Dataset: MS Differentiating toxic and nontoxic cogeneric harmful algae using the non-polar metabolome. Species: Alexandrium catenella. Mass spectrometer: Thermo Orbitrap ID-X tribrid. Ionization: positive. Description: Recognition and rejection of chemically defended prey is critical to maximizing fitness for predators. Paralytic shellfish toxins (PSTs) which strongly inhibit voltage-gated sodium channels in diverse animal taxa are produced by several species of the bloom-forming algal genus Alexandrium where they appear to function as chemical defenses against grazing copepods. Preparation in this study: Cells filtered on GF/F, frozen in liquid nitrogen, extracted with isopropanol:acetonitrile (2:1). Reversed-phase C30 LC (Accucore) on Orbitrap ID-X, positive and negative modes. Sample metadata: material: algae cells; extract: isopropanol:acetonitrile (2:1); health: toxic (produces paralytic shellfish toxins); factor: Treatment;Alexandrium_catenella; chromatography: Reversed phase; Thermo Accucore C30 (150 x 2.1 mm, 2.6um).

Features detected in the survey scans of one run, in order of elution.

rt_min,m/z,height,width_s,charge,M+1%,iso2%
6.72,1138.834,2.6e6,3,1,79,38
6.72,1026.776,1.6e6,4,1,59,32
6.72,788.640,1.1e6,4,1,41,-
6.72,1802.358,9.0e5,2,1,56,-
6.72,1272.838,6.0e5,3,1,92,-
6.72,1002.698,5.2e5,3,-,-,-
6.72,1088.849,4.3e5,3,-,-,-
6.73,872.735,5.6e5,8,-,-,-
6.73,1824.450,5.5e5,2,1,154,77
6.73,846.682,5.0e5,7,-,-,-
6.73,1098.854,4.8e5,4,-,-,-
6.73,874.656,4.4e5,4,-,-,-
6.74,1787.418,2.6e6,3,1,138,79
6.74,680.703,2.5e6,4,1,48,-
6.74,694.719,2.4e6,4,1,37,13
6.74,920.755,2.4e6,3,1,59,-
6.74,856.645,1.9e6,3,1,73,-
6.74,1761.403,1.8e6,3,1,144,96
6.74,873.701,1.7e6,8,-,-,-
6.74,1289.864,1.5e6,3,1,77,28
6.74,1238.865,1.4e6,4,1,81,41
6.74,782.645,1.2e6,6,1,58,-
6.74,1407.005,9.5e5,5,1,111,84
6.74,1099.857,8.9e5,2,-,-,-
6.74,638.656,6.9e5,3,-,-,-
6.74,1255.892,6.9e5,3,1,95,35
6.74,815.659,5.5e5,3,-,-,-
6.74,776.640,5.0e5,12,1,60,-
6.74,1024.760,4.9e5,8,1,50,-
6.74,1022.752,4.4e5,6,-,-,-
6.74,875.660,4.2e5,4,-,-,-
6.75,1118.786,1.7e6,3,1,105,-
6.75,897.680,1.7e6,3,1,72,-
6.75,812.698,1.4e6,3,1,51,-
6.75,871.664,1.2e6,3,1,63,-
6.75,904.703,9.5e5,7,-,-,-
6.75,1155.860,4.7e5,4,1,108,-
6.75,1003.702,4.2e5,3,1,48,-
6.75,1777.355,4.1e5,4,-,-,-
6.76,887.616,2.8e6,3,1,65,-
6.76,900.672,9.1e5,4,1,53,-
6.76,876.672,9.1e5,7,1,71,-
6.76,930.661,7.7e5,4,1,73,-
6.76,948.786,6.8e5,4,1,69,-
6.76,919.737,5.8e5,3,-,-,-
6.77,903.564,3.2e6,3,1,53,17
6.77,910.693,2.9e6,2,-,-,-
6.77,911.696,2.9e6,2,-,-,-
6.77,856.702,1.7e6,3,-,-,-
6.77,802.656,1.4e6,4,1,72,-
6.77,840.671,9.5e5,4,1,55,-
6.77,654.567,7.0e5,3,-,-,-
6.77,990.833,6.5e5,2,-,-,-
6.77,895.733,5.2e5,6,-,-,-
6.77,765.578,4.5e5,12,-,-,-
6.77,1385.048,4.5e5,4,1,108,-
6.77,1405.075,4.3e5,3,-,-,-
6.77,778.656,4.1e5,4,-,-,-
6.78,966.754,4.0e6,3,1,78,-
6.78,906.740,2.2e6,3,1,68,-
6.78,1797.303,1.7e6,3,1,138,83
6.78,1120.802,1.2e6,3,1,57,41
6.78,880.724,1.2e6,3,1,59,-
6.78,873.738,6.0e5,4,-,-,-
6.78,881.706,5.3e5,9,-,-,-
6.79,854.687,2.1e6,6,-,-,-
6.79,1001.763,2.0e6,3,-,-,-
6.79,1332.913,1.4e6,4,1,69,44
6.79,924.766,1.0e6,6,1,39,-
6.79,953.605,9.6e5,4,-,-,-
6.79,942.739,7.5e5,18,1,88,-
6.79,714.604,7.0e5,4,1,73,-
6.79,1803.262,6.2e5,3,-,-,-
6.79,1827.372,6.0e5,2,1,172,-
6.79,1003.836,5.2e5,4,-,-,-
6.79,985.703,5.0e5,3,-,-,-
6.79,648.462,5.0e5,3,-,-,-
6.79,818.630,4.4e5,9,-,-,-
6.80,920.677,2.6e6,4,1,63,-
6.80,1852.274,1.6e6,3,1,111,67
6.80,508.545,1.5e6,3,1,42,-
6.80,766.655,1.3e6,3,1,45,-
6.80,944.754,1.3e6,4,1,64,-
6.80,974.723,9.8e5,4,1,93,-
6.80,992.770,9.4e5,3,1,64,-
6.80,973.703,8.2e5,3,1,80,-
6.80,1824.323,7.4e5,3,-,-,-
6.80,647.459,7.3e5,3,-,-,-
6.80,844.645,6.3e5,3,1,51,-
6.80,958.692,5.5e5,4,-,-,-
6.80,940.828,4.3e5,3,-,-,-
6.80,959.687,3.8e6,4,1,66,18
6.80,988.739,2.6e6,4,1,66,-
6.80,978.754,1.9e6,3,1,63,-
6.80,371.316,1.8e6,20,1,23,-
6.80,925.733,1.2e6,7,-,-,-
6.80,971.774,7.6e5,6,-,-,-
6.80,987.770,5.8e5,10,-,-,-
6.80,1010.838,5.8e5,3,-,-,-
6.80,338.342,5.5e5,8,-,-,-
6.80,938.779,4.8e5,9,1,75,-
6.80,1216.932,4.5e5,7,-,-,-
6.80,1005.620,3.9e5,4,-,-,-
6.81,974.744,3.2e6,7,1,68,-
6.81,918.740,2.7e6,3,1,57,-
6.81,914.745,1.8e6,3,1,82,24
6.81,173.449,1.3e6,3,-,-,-
6.81,855.691,1.3e6,7,-,-,-
6.81,931.701,1.3e6,4,-,-,-
6.81,996.823,1.1e6,3,1,66,-
6.81,907.722,1.1e6,3,-,-,-
6.81,857.706,1.1e6,6,-,-,-
6.81,898.714,1.0e6,5,1,53,-
6.81,880.703,8.7e5,4,-,-,-
6.81,954.776,7.9e5,6,-,-,-
6.81,860.633,7.4e5,5,2,114,-
6.81,954.609,7.0e5,4,-,-,-
6.81,1020.823,5.7e5,3,-,-,-
6.81,953.761,5.6e5,2,-,-,-
6.81,864.729,4.6e5,3,-,-,-
6.81,641.457,4.2e5,3,-,-,-
6.81,913.632,3.9e5,4,-,-,-
6.82,950.744,4.0e6,6,1,69,-
6.82,887.568,2.6e6,3,1,67,-
6.82,1232.964,2.2e6,3,1,75,-
6.82,968.756,1.3e6,12,1,70,-
6.82,988.818,1.0e6,7,1,82,-
6.82,883.722,8.2e5,5,-,-,-
6.82,830.688,7.8e5,11,-,-,-
6.82,854.745,7.2e5,3,1,68,-
6.82,848.698,7.1e5,7,1,43,-
6.82,964.760,5.5e5,5,-,-,-
6.82,751.562,5.1e5,25,-,-,-
6.82,1014.833,4.6e5,4,-,-,-
6.83,958.749,2.6e6,5,1,71,-
6.83,1064.849,2.0e6,8,1,66,-
6.83,1008.765,1.3e6,4,1,88,-
6.83,1090.865,1.2e6,4,-,-,-
6.83,1149.758,1.1e6,3,1,79,31
6.83,1078.864,1.1e6,7,-,-,-
6.83,1535.174,8.2e5,2,1,45,-
6.83,875.717,7.0e5,12,-,-,-
6.83,1285.017,6.1e5,3,1,90,-
6.83,979.700,5.4e5,5,-,-,-
6.84,1044.771,4.1e6,3,1,59,20
6.84,614.572,3.7e6,3,1,44,-
6.84,1008.290,1.7e6,3,1,62,41
6.84,619.527,1.5e6,3,1,46,-
6.84,1216.066,1.5e6,2,1,59,-
6.84,1021.790,1.4e6,4,1,28,-
6.84,764.640,1.2e6,3,1,56,-
6.84,640.588,1.1e6,3,1,41,-
6.84,1104.880,8.5e5,3,1,48,-
6.84,1627.115,6.7e5,3,1,93,63
6.84,955.700,6.5e5,3,1,61,-
6.84,579.535,5.3e5,3,-,-,-
6.84,886.713,4.2e5,4,-,-,-
6.84,891.527,4.0e5,2,-,-,-
6.85,537.572,2.7e6,3,1,32,-
6.85,1005.715,2.1e6,4,1,58,21
6.85,1007.289,1.7e6,3,-,-,-
6.85,889.631,1.1e6,4,1,68,-
6.85,834.682,9.0e5,3,-,-,-
6.85,896.677,8.2e5,3,-,-,-
6.85,1084.854,6.4e5,4,1,80,-
6.85,1031.731,6.1e5,7,1,103,-
6.85,952.752,5.8e5,7,-,-,-
6.85,913.712,5.6e5,4,-,-,-
6.85,930.777,5.1e5,4,1,85,-
6.85,848.734,4.3e5,3,-,-,-
6.86,1176.901,2.7e6,4,1,92,35
6.86,954.755,2.1e6,3,1,69,21
6.86,624.677,1.7e6,3,1,40,-
6.86,968.771,1.4e6,3,1,67,-
6.86,796.703,1.3e6,3,1,57,-
6.86,638.692,1.2e6,3,1,38,-
6.86,860.698,9.4e5,6,1,61,-
6.86,1070.838,8.8e5,4,1,83,-
6.86,860.734,5.4e5,3,-,-,-
6.86,770.687,5.0e5,3,-,-,-
6.87,939.647,4.2e6,4,1,68,29
6.87,828.672,2.0e6,4,1,63,-
6.87,910.747,1.7e6,6,1,60,-
6.87,870.661,1.0e6,7,-,-,-
6.87,960.765,1.0e6,6,1,60,-
6.87,904.761,6.8e5,7,-,-,-
6.87,898.750,6.4e5,3,1,72,-
6.87,1096.854,4.0e5,3,-,-,-
6.88,1147.821,1.1e6,4,1,66,-
6.88,990.755,1.0e6,3,1,80,-
6.88,838.713,9.2e5,4,1,73,-
6.88,1196.834,7.9e5,3,1,96,59
6.88,816.672,7.5e5,3,-,-,-
6.88,1851.349,7.2e5,3,1,134,85
6.88,1214.974,5.7e5,3,1,68,-
6.89,859.658,1.6e6,3,1,66,22
6.89,922.692,1.4e6,3,1,73,21
6.89,173.448,1.3e6,6,-,-,-
6.89,935.753,1.1e6,8,-,-,-
6.89,946.692,1.0e6,3,1,70,-
